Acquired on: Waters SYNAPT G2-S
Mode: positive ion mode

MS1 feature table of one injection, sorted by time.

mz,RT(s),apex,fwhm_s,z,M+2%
139.052,774,2.5e2,125,-,-
119.089,774,2.4e2,13,-,-
98.976,774,2.0e2,23,-,-
648.390,774,1.8e2,8,-,-
233.078,774,1.6e2,15,-,-
285.340,776,2.2e2,26,-,-
458.354,776,1.8e2,38,-,-
120.984,777,3.2e2,16,-,-
520.341,777,3.1e2,65,-,-
349.333,777,3.1e2,41,-,-
539.247,777,2.2e2,27,-,-
503.115,777,2.1e2,24,-,-
453.212,777,2.0e2,16,-,-
738.454,777,2.0e2,15,-,-
124.088,779,2.1e2,13,-,-
854.599,779,1.9e2,21,-,-
695.439,782,2.9e2,58,-,-
591.439,782,2.1e2,25,-,-
110.072,782,1.9e2,16,-,-
752.258,784,2.6e2,15,-,-
652.425,784,2.1e2,16,-,-
568.341,784,1.7e2,15,-,-
429.099,786,2.9e2,15,-,-
630.341,786,2.7e2,34,-,-
687.205,786,2.3e2,15,-,-
316.843,786,2.1e2,15,-,-
1058.316,789,2.3e2,18,-,-
132.103,789,2.1e2,17,-,-
472.288,789,1.9e2,25,-,-
661.381,789,1.5e2,13,-,-
836.260,792,2.4e2,18,-,-
269.190,792,1.9e2,23,-,-
228.272,797,3.1e2,19,-,-
191.146,797,2.6e2,54,-,-
579.358,797,2.5e2,14,-,-
533.349,797,2.3e2,9,-,-
324.259,797,1.9e2,27,-,-
349.336,798,3.0e2,20,-,-
187.146,798,2.9e2,17,-,-
330.325,798,2.6e2,27,-,-
562.851,798,2.3e2,17,-,-
381.087,798,1.9e2,21,-,-
642.393,800,2.1e2,20,-,-
509.812,800,2.0e2,28,-,-
301.299,802,2.4e2,22,-,-
710.215,802,1.8e2,12,-,-
550.803,804,2.4e2,21,-,-
273.267,804,2.2e2,21,-,-
713.352,804,1.7e2,15,-,-
163.100,807,3.1e2,16,-,-
158.098,807,2.6e2,39,-,-
595.331,807,2.4e2,47,-,-
110.073,807,2.3e2,22,-,-
388.399,807,2.1e2,32,-,-
649.324,807,1.8e2,14,-,-
382.322,807,1.7e2,14,-,-
476.314,809,2.8e2,18,-,-
1054.328,809,2.7e2,35,-,-
613.358,809,1.9e2,8,-,-
727.415,809,1.9e2,13,-,-
608.395,810,3.0e2,30,-,-
854.593,810,1.7e2,15,-,-
138.056,812,2.6e2,32,-,-
760.473,812,2.5e2,12,-,-
98.976,812,2.3e2,18,-,-
452.777,812,2.1e2,10,-,-
716.947,813,3.0e2,9,-,-
1131.345,813,2.7e2,15,-,-
512.424,813,2.7e2,13,-,-
388.261,813,2.4e2,46,-,-
648.387,813,2.3e2,12,-,-
214.852,813,2.2e2,7,-,-
415.263,813,2.1e2,27,-,-
692.419,813,1.6e2,27,-,-
585.298,815,2.7e2,32,-,-
629.329,815,2.0e2,17,-,-
335.346,815,1.8e2,20,-,-
376.227,817,3.0e2,20,-,-
343.301,817,2.6e2,15,-,-
341.023,817,2.6e2,17,-,-
811.574,817,2.2e2,11,-,-
296.070,817,2.2e2,16,-,-
579.356,817,2.0e2,9,-,-
661.871,817,1.9e2,28,-,-
1132.336,818,2.5e2,18,-,-
210.126,821,3.1e2,25,-,-
726.909,821,3.0e2,35,-,-
381.085,822,2.8e2,64,-,-
696.450,822,1.6e2,22,-,-
569.342,824,2.4e2,18,-,-
269.189,826,3.0e2,25,-,-
617.345,826,2.8e2,51,-,-
356.076,826,1.6e2,28,-,-
187.130,826,1.6e2,15,-,-
674.516,827,3.1e2,40,-,-
371.331,827,1.8e2,15,-,-
191.146,829,2.8e2,34,-,-
639.862,829,2.7e2,27,-,-
139.052,830,2.4e2,42,-,-
683.886,830,2.2e2,13,-,-
